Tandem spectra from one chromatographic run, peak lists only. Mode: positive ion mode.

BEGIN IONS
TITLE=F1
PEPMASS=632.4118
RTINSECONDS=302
355.260 999
632.410 944
429.231 701
447.238 583
373.274 545
465.253 500
448.236 226
356.250 211
411.213 192
412.243 185
448.264 175
463.242 175
207.141 168
481.249 168
483.247 161
303.170 156
374.272 154
285.018 137
332.172 137
347.206 132
119.083 120
159.113 120
614.888 120
131.082 115
184.074 115
185.132 115
337.256 110
630.032 110
END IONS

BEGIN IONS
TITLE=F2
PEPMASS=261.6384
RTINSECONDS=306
241.124 999
223.117 634
232.119 355
214.112 330
205.108 230
210.110 220
233.063 195
244.121 190
245.199 180
182.077 175
191.101 175
235.084 175
197.132 170
195.105 155
260.111 155
165.119 150
171.113 150
252.184 150
253.131 145
96.925 135
215.058 135
250.131 135
182.095 130
191.992 130
206.073 130
250.111 130
147.118 125
105.070 120
END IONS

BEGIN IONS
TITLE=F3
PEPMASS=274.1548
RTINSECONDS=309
272.157 999
233.132 656
215.116 592
206.110 426
224.122 407
234.129 407
263.142 375
183.089 344
175.990 325
217.077 325
253.890 312
201.102 305
172.124 286
199.151 261
205.096 261
135.113 242
164.077 242
152.156 229
197.098 223
217.258 223
130.000 210
163.073 204
195.136 204
179.144 197
236.132 197
250.127 197
185.133 191
252.180 191
END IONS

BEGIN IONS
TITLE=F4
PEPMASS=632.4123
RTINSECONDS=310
632.411 999
447.239 192
355.261 139
429.229 126
448.242 81
411.215 75
373.275 54
430.233 44
465.247 36
596.888 35
159.118 32
614.904 30
135.119 27
411.185 27
623.414 27
446.277 25
420.272 21
431.228 21
353.250 20
145.100 20
301.124 20
371.249 20
391.285 18
133.104 18
427.214 18
177.127 17
466.253 17
622.403 16
END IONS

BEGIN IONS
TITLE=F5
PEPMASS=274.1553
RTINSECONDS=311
223.118 999
224.124 803
239.137 785
215.119 678
164.078 660
197.116 660
241.118 660
263.150 624
272.153 624
226.179 571
191.076 553
260.145 553
159.114 535
199.145 535
250.122 535
256.168 535
243.098 518
245.143 518
137.017 500
237.183 500
255.158 500
201.167 464
227.072 464
242.137 464
186.137 446
159.036 428
229.114 428
191.139 410
END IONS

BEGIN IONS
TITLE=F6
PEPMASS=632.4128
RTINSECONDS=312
632.412 999
447.240 317
355.265 210
373.271 194
391.280 135
465.251 107
429.230 96
430.233 84
622.404 69
448.243 58
356.263 56
623.419 49
437.275 45
411.217 44
374.275 42
605.906 41
630.396 39
121.106 37
215.174 35
483.261 34
159.115 30
431.266 30
446.278 30
135.117 29
622.906 29
337.254 28
463.248 28
214.166 28
END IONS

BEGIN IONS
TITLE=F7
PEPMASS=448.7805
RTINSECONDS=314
447.239 999
429.230 705
437.270 640
446.276 586
446.778 499
437.776 402
411.221 357
355.260 319
419.266 298
428.270 275
414.291 215
419.767 209
410.256 188
447.196 167
446.220 163
436.278 161
145.102 152
437.503 152
391.287 150
245.148 148
438.284 148
147.116 146
221.148 146
409.753 140
171.115 134
133.065 121
211.143 121
345.275 119
END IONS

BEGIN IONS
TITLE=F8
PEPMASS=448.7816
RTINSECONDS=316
447.244 999
437.276 878
446.273 697
429.226 619
355.257 382
446.778 350
373.268 246
446.238 234
429.290 228
410.762 225
436.271 222
235.164 208
413.270 208
371.252 196
431.316 196
411.222 193
437.776 193
161.131 190
173.131 190
139.048 187
413.302 172
436.759 166
419.262 163
207.174 154
430.219 154
177.126 145
187.109 145
401.241 142
END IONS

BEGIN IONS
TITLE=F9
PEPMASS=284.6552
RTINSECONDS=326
223.114 999
232.121 778
241.127 654
271.147 514
273.146 336
147.044 333
253.135 286
250.128 277
262.138 240
214.108 212
242.130 171
147.116 137
272.147 131
145.098 128
250.161 125
244.124 118
273.106 118
224.120 109
282.158 109
238.264 106
269.936 106
280.147 106
85.065 103
171.092 103
246.131 100
255.138 100
210.052 93
263.913 93
END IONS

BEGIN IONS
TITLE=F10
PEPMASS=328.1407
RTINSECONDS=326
298.130 999
328.141 814
268.116 423
238.108 259
229.105 255
208.100 238
138.989 197
275.130 189
253.192 181
310.133 181
296.299 169
270.163 160
249.076 156
311.175 156
201.093 152
298.071 152
239.867 148
149.127 144
165.169 140
293.182 140
229.155 136
125.095 132
247.118 132
115.058 127
182.087 127
185.153 123
275.195 123
119.085 119
END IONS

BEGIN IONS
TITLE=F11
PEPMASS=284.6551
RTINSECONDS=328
232.119 999
241.125 868
271.150 855
273.150 801
253.137 679
223.115 666
250.131 468
282.156 396
214.112 364
262.137 315
147.042 301
161.131 243
243.149 243
83.084 203
233.129 203
204.104 198
265.242 198
153.074 189
213.112 189
215.119 189
167.034 180
252.861 171
161.069 166
219.144 166
232.075 166
244.127 158
181.046 153
205.097 153
END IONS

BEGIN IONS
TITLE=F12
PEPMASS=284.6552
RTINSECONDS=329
223.117 999
241.126 955
271.145 800
282.155 654
214.111 558
253.132 529
249.125 411
250.131 382
149.096 375
203.110 345
259.128 330
274.148 323
228.160 301
239.145 294
116.018 279
147.115 279
215.116 264
261.837 264
268.166 257
143.054 242
206.111 242
179.090 235
261.871 235
201.072 228
244.115 228
205.102 213
97.103 206
163.104 206
END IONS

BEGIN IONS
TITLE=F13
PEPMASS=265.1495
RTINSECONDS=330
224.123 999
254.143 662
263.146 523
233.128 472
242.133 412
206.113 204
215.117 172
241.126 149
251.142 123
203.058 116
192.091 105
169.068 104
147.120 97
174.097 96
197.113 74
189.046 71
157.101 70
209.104 64
199.139 63
183.083 57
170.079 55
203.103 55
215.208 54
213.159 53
129.069 52
196.096 52
225.124 52
146.109 50
END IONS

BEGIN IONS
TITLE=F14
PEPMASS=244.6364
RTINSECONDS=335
242.134 999
233.129 671
224.124 440
215.123 90
176.076 80
203.099 75
234.125 63
243.128 62
170.080 60
225.119 56
183.115 54
198.142 53
233.265 53
235.114 53
116.061 52
169.068 51
200.102 48
224.284 44
129.077 43
233.099 42
144.089 41
159.113 39
186.085 39
198.092 37
147.113 36
107.083 32
130.999 32
206.114 32
END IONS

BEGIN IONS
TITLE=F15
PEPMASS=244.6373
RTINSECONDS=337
242.133 999
233.129 908
224.123 384
215.118 130
171.115 91
170.076 88
203.101 69
177.087 53
212.103 50
171.080 49
154.082 48
197.135 46
143.049 44
232.948 42
243.127 39
155.081 36
119.089 35
196.090 34
242.063 34
190.094 32
208.060 32
157.066 31
169.049 30
176.077 30
181.090 30
199.060 30
217.806 30
230.925 30
END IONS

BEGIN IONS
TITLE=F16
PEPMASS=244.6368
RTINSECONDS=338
224.127 999
242.133 980
233.128 974
198.104 188
224.821 166
160.063 157
215.118 141
196.089 138
221.067 132
235.129 128
214.969 125
203.097 116
93.074 103
107.087 103
186.142 103
226.922 103
123.117 100
115.057 94
152.068 94
178.095 94
174.137 91
179.079 91
133.096 88
174.211 88
178.083 88
195.051 88
203.060 85
196.071 81
END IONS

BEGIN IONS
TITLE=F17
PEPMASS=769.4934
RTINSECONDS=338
355.261 999
373.273 930
279.230 377
356.265 297
374.275 238
213.163 66
245.150 57
247.167 55
375.279 51
280.235 49
391.284 48
337.252 45
159.120 34
185.133 33
173.132 30
273.186 29
131.083 27
200.153 27
357.268 26
161.133 26
392.289 26
769.496 25
227.170 24
229.159 24
157.102 23
187.145 23
160.125 22
171.115 22
END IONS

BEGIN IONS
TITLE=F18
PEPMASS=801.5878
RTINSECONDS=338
355.262 999
373.271 856
356.266 232
374.275 213
391.282 141
357.273 68
391.208 60
337.252 54
245.150 44
392.288 41
147.118 35
121.102 27
261.185 24
185.131 22
259.165 21
447.247 20
END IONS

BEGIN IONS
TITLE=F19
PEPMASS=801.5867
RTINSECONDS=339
355.262 999
373.273 905
356.264 276
374.273 272
391.281 221
357.269 64
213.163 49
389.267 49
801.581 46
247.169 43
245.156 41
390.265 39
173.129 38
207.137 36
392.286 35
261.181 32
393.222 30
411.218 29
223.167 28
185.132 27
337.262 27
391.213 27
241.192 26
353.238 26
465.251 25
147.118 25
209.132 24
389.193 24
END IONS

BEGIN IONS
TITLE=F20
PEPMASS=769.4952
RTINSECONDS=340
373.272 999
355.262 882
374.274 244
279.229 230
356.263 158
391.278 117
159.115 73
280.232 53
357.280 38
245.154 37
227.178 36
273.183 36
375.278 34
337.255 31
215.177 30
259.167 30
135.114 29
392.281 28
247.167 27
227.143 24
363.212 23
211.149 23
199.148 22
233.143 22
157.101 22
254.204 22
338.253 20
END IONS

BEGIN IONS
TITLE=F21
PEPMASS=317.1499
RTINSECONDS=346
180.100 999
240.049 440
303.161 316
263.236 168
124.074 163
315.185 163
303.123 130
258.064 124
286.151 124
77.993 118
222.044 118
198.053 115
126.091 103
259.177 98
121.060 95
266.160 95
268.125 95
144.978 86
179.026 86
277.114 83
169.099 80
251.097 77
191.140 74
158.021 71
161.128 71
181.102 71
218.047 71
259.057 71
END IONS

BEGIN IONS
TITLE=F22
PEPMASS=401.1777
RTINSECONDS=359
401.179 999
383.329 171
399.169 144
187.151 96
393.792 82
381.212 70
399.215 69
173.087 67
384.214 66
356.153 59
317.230 56
109.063 53
126.038 53
136.080 53
141.134 53
179.177 53
215.144 53
323.236 53
399.307 53
283.136 51
135.114 50
221.193 50
384.292 48
215.170 46
147.043 45
221.031 45
268.226 45
309.196 43
END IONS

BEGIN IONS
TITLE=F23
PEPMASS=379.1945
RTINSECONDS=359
379.199 999
377.225 545
361.185 430
313.181 386
331.194 248
247.168 206
343.203 150
199.152 144
295.166 144
75.030 136
135.113 127
145.029 115
95.084 109
163.114 109
361.233 109
356.114 106
377.267 103
131.083 100
94.060 94
207.130 91
321.155 91
229.087 88
325.222 88
113.062 85
195.077 85
195.097 85
246.143 85
351.205 85
END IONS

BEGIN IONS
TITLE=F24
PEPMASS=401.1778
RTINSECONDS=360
401.177 999
399.177 165
366.668 101
280.233 80
349.248 80
147.115 78
161.099 76
359.065 76
372.168 74
363.300 72
382.329 72
169.100 70
177.144 68
269.193 68
119.080 66
152.910 66
204.145 66
391.694 66
399.267 66
111.060 64
161.136 64
230.107 64
130.085 62
155.052 62
201.156 62
227.094 62
372.304 62
383.057 62
END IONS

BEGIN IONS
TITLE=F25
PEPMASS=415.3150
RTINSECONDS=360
415.317 999
413.301 451
413.260 382
397.311 344
395.292 226
121.101 136
355.261 129
132.105 126
398.321 117
185.131 110
235.172 107
133.100 102
412.704 100
221.150 98
157.105 95
303.233 90
147.116 81
337.231 79
169.099 76
201.111 76
215.179 76
145.103 71
399.283 71
322.143 69
373.230 67
224.114 65
272.231 65
109.103 64
END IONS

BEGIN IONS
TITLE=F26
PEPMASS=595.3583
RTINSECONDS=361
180.101 999
303.166 554
595.363 423
593.351 347
559.358 278
577.358 271
541.345 261
159.092 258
181.103 167
593.391 155
575.332 148
337.245 130
470.269 123
170.124 113
542.349 113
217.163 111
305.182 111
543.366 111
560.355 106
537.273 103
263.169 101
366.187 101
201.125 96
492.793 96
279.226 93
586.336 93
293.208 91
465.249 91
END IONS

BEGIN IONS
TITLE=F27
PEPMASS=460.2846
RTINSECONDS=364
442.279 999
460.288 719
209.129 520
458.254 413
333.218 402
443.289 272
75.029 256
217.139 245
301.210 222
428.305 222
135.115 210
411.194 210
157.100 203
429.867 195
446.335 191
457.297 191
199.148 188
457.356 184
441.328 180
351.242 176
177.062 172
215.184 172
339.262 168
458.309 161
227.172 157
295.200 157
441.287 157
205.124 153
END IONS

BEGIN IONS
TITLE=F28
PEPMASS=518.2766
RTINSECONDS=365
495.261 999
431.248 614
413.236 508
467.264 498
449.258 409
496.268 332
432.252 265
371.255 174
353.244 146
395.222 144
450.261 139
516.329 119
389.272 111
391.292 107
513.274 106
414.231 104
131.067 101
185.134 97
133.103 92
469.267 86
171.112 81
518.279 81
516.359 78
147.115 71
373.270 67
95.083 65
372.264 64
159.113 62
END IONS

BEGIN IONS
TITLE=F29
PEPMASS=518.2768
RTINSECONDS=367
495.261 999
449.253 542
413.234 458
467.267 393
431.247 364
496.267 233
468.273 191
414.239 150
450.263 141
432.253 114
395.227 107
371.263 99
515.304 82
389.272 79
353.249 70
516.324 67
353.189 65
516.303 63
501.327 58
467.217 53
131.070 51
173.138 51
147.116 49
273.183 49
371.196 49
373.273 49
515.338 49
503.327 48
END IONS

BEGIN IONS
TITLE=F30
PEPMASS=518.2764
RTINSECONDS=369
495.260 999
449.258 411
467.269 367
431.243 344
413.233 307
395.224 249
496.266 197
389.273 163
355.261 137
516.330 134
468.268 130
373.269 121
353.244 104
465.256 104
450.255 95
515.260 93
132.092 83
515.359 82
511.258 80
513.282 79
371.265 74
497.276 72
133.104 70
391.284 70
262.249 68
466.255 68
515.318 68
357.282 66
END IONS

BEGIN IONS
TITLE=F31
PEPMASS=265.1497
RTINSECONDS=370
233.130 999
224.126 726
245.134 584
131.086 500
253.125 405
202.130 396
249.151 396
242.131 368
216.090 349
135.112 339
244.721 339
121.104 330
244.099 330
253.081 311
161.131 292
191.044 292
157.021 283
210.016 273
236.223 273
244.124 254
263.151 254
237.141 245
138.978 236
174.100 236
186.133 236
193.121 236
223.103 236
226.113 236
END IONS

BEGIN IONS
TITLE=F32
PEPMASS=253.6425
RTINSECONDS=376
215.120 999
242.138 691
224.125 521
223.120 383
166.058 361
241.128 361
168.070 351
212.254 351
206.112 330
165.020 319
178.078 319
199.117 319
233.132 319
232.128 308
246.126 308
177.091 298
195.009 276
219.173 266
239.201 266
135.105 255
167.072 255
208.172 255
233.124 255
236.134 255
252.141 255
139.070 244
147.112 244
153.027 244
END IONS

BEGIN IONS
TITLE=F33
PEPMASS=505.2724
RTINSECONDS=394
505.272 999
179.047 757
162.020 385
503.371 366
76.023 110
143.084 102
116.017 92
327.232 85
133.102 79
131.090 74
79.056 66
159.114 56
213.166 55
115.055 54
171.119 51
502.294 51
117.069 50
109.099 49
95.049 48
185.132 45
115.037 44
95.085 43
373.269 43
139.076 41
369.192 41
488.251 40
502.340 40
146.060 40
END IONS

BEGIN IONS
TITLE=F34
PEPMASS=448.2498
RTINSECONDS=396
448.248 999
415.319 814
122.026 405
131.087 207
117.068 185
203.105 178
93.066 171
211.148 147
183.117 145
121.101 125
227.172 122
267.210 122
163.112 120
105.069 116
215.182 113
179.148 100
433.360 100
397.281 98
406.690 98
394.267 96
91.056 91
198.142 91
355.133 87
414.279 87
171.112 85
133.100 82
197.131 82
260.206 82
END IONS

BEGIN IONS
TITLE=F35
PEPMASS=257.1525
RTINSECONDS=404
234.137 999
246.145 536
225.132 442
243.144 222
237.142 169
216.123 113
255.155 113
233.130 88
178.095 86
109.103 69
247.140 60
123.117 52
197.107 51
228.136 41
234.053 39
164.079 36
234.288 35
207.117 34
221.091 34
239.093 34
81.072 34
143.051 33
170.082 33
177.087 33
226.137 32
161.070 31
245.869 30
217.074 30
END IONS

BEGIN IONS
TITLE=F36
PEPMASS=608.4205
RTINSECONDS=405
608.421 999
357.276 570
431.245 268
449.257 257
413.236 161
358.280 135
467.268 132
599.412 122
450.261 107
599.916 89
395.220 74
432.247 65
412.271 63
414.237 61
447.237 55
468.270 53
590.405 37
451.259 33
396.229 32
175.146 31
359.281 30
275.197 29
339.265 28
135.116 27
261.182 27
147.115 25
600.426 25
590.905 25
END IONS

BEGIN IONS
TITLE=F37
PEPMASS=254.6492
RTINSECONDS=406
234.136 999
225.132 794
233.124 200
243.140 166
216.128 160
81.070 112
207.122 101
107.085 86
170.077 86
246.144 85
245.143 80
161.132 74
198.118 66
206.106 63
93.069 60
236.140 60
153.017 56
189.038 56
248.144 55
137.053 54
110.145 52
226.133 51
204.109 49
213.077 46
237.122 46
203.060 45
175.087 44
228.135 44
END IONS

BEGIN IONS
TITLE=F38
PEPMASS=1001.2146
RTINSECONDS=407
608.421 999
357.276 929
608.921 868
609.420 511
804.563 393
805.068 356
358.278 329
823.542 315
449.255 300
805.570 263
824.540 220
431.247 211
599.414 169
607.409 117
806.544 112
806.077 105
609.927 96
450.258 93
413.233 86
467.270 83
600.417 82
607.910 82
599.912 75
605.341 68
395.225 67
411.772 64
447.235 63
825.552 62
END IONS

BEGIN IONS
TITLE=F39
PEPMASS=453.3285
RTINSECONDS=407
357.277 999
415.281 591
311.254 301
358.278 285
412.274 251
421.785 200
413.235 191
449.254 163
433.298 150
453.335 140
431.244 135
451.269 120
175.145 118
421.283 114
135.118 113
161.129 104
375.274 103
187.147 97
163.144 89
209.150 89
395.234 87
451.301 87
195.136 81
416.275 78
339.265 77
275.199 71
147.114 66
235.167 66
END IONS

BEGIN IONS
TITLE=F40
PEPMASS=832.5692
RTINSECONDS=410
440.276 999
299.257 668
441.279 214
300.258 93
422.262 93
437.191 64
357.275 47
442.284 38
268.263 36
441.235 31
438.196 23
379.224 23
END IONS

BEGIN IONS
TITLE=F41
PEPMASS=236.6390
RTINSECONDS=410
234.136 999
225.129 406
105.070 203
219.146 188
161.131 135
184.091 131
203.080 116
203.136 116
81.072 113
136.053 109
145.094 109
150.060 109
219.063 105
227.128 101
77.044 98
85.065 98
231.106 98
167.110 90
221.151 90
147.116 86
136.930 79
163.043 79
199.020 79
165.087 68
177.035 68
235.074 64
END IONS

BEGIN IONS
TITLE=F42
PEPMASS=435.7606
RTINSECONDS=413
299.260 999
435.762 524
422.272 313
357.281 271
268.262 230
433.259 229
413.232 226
431.245 210
195.134 186
416.328 174
433.294 166
421.269 162
421.781 146
412.777 138
358.279 133
397.313 123
223.143 117
433.207 117
247.160 115
263.193 111
133.101 109
229.192 109
414.241 109
417.242 105
333.260 101
221.148 99
107.083 97
403.771 95
END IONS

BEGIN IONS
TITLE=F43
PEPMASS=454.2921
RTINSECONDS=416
454.299 999
299.254 511
311.259 473
452.269 299
213.160 250
312.268 189
434.251 185
434.329 178
189.082 174
415.279 155
451.828 148
155.094 144
133.100 136
365.674 136
109.100 132
435.276 132
189.138 129
161.131 125
313.264 125
452.766 125
436.287 121
243.162 117
196.142 114
253.217 114
207.139 106
215.105 106
217.189 106
256.724 106
END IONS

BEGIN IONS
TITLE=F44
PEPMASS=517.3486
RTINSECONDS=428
517.348 999
515.336 294
184.072 138
502.331 93
269.173 71
179.146 68
514.328 61
496.342 59
177.055 48
403.249 45
479.315 44
217.124 43
417.330 39
220.104 38
501.305 38
125.001 36
135.115 36
429.280 36
473.306 36
119.051 35
451.302 35
515.403 35
218.072 34
299.111 34
302.104 34
306.987 34
355.262 34
433.321 34
END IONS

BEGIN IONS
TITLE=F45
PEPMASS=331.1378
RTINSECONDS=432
331.136 999
313.127 794
222.117 712
247.173 630
279.141 616
233.127 602
95.084 561
83.054 548
102.964 493
163.075 493
312.302 493
321.164 493
309.020 479
219.118 465
234.057 452
81.065 424
227.132 411
283.280 411
91.048 383
151.081 383
269.059 383
97.061 370
109.071 370
121.009 370
298.171 370
310.180 370
312.677 370
154.991 356
END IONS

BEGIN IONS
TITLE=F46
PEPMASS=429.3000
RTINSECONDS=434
411.283 999
353.243 412
196.117 211
412.296 211
427.230 211
195.118 175
183.120 171
201.155 153
229.152 153
226.131 150
119.085 146
175.113 146
335.163 139
133.113 131
224.177 131
135.078 117
184.106 117
148.118 113
387.145 113
427.405 109
133.026 106
143.071 106
171.112 106
319.174 106
341.246 106
108.089 102
159.116 102
256.140 102
END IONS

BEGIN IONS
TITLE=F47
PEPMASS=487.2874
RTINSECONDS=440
487.282 999
485.283 109
133.099 69
121.101 59
355.205 58
353.209 55
126.021 54
241.199 53
171.114 51
337.178 51
430.216 51
369.194 50
459.002 50
468.251 49
208.047 48
244.151 46
485.337 46
343.198 45
441.238 45
145.100 43
337.154 43
393.180 43
453.331 43
484.787 43
176.990 41
338.224 41
434.292 41
470.289 41
END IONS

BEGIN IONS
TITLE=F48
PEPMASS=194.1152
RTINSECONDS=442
194.115 999
135.037 142
163.091 120
152.082 106
152.121 95
156.144 95
153.962 91
152.968 84
170.945 55
146.973 51
END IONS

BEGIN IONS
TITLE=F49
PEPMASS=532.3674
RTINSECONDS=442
532.366 999
201.065 129
260.114 92
529.314 76
529.344 64
221.150 60
219.136 44
530.313 44
202.068 38
257.147 33
486.312 32
313.278 31
135.113 30
131.004 29
155.087 29
235.239 29
213.119 29
236.176 28
495.353 28
217.034 27
291.108 27
311.161 27
516.411 27
125.099 26
209.149 26
411.183 26
88.026 25
175.118 25
END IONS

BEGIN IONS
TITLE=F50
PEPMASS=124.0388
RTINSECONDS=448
124.038 999
115.966 36
END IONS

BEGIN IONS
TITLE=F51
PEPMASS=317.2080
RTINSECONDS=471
317.209 999
97.102 209
315.310 191
300.248 178
290.118 169
284.142 160
241.074 155
301.241 155
180.101 146
305.142 142
311.240 142
297.310 138
315.141 133
283.171 124
290.168 124
257.231 120
282.159 120
296.687 120
225.136 115
287.195 115
184.079 111
296.180 111
190.958 107
266.705 107
280.282 107
121.098 102
125.134 102
167.021 102
END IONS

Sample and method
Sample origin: Mus musculus
Instrument: maXis
Method: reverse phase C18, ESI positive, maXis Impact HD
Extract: ethanol-water (9:1)
Strain: FVB
Health: FVB, NASH driven HCC, no IgA
Treatment: high-fat diet
Material: feces
Genotype: Iga knockout
Antibiotics: none
Time: 5 months
Title: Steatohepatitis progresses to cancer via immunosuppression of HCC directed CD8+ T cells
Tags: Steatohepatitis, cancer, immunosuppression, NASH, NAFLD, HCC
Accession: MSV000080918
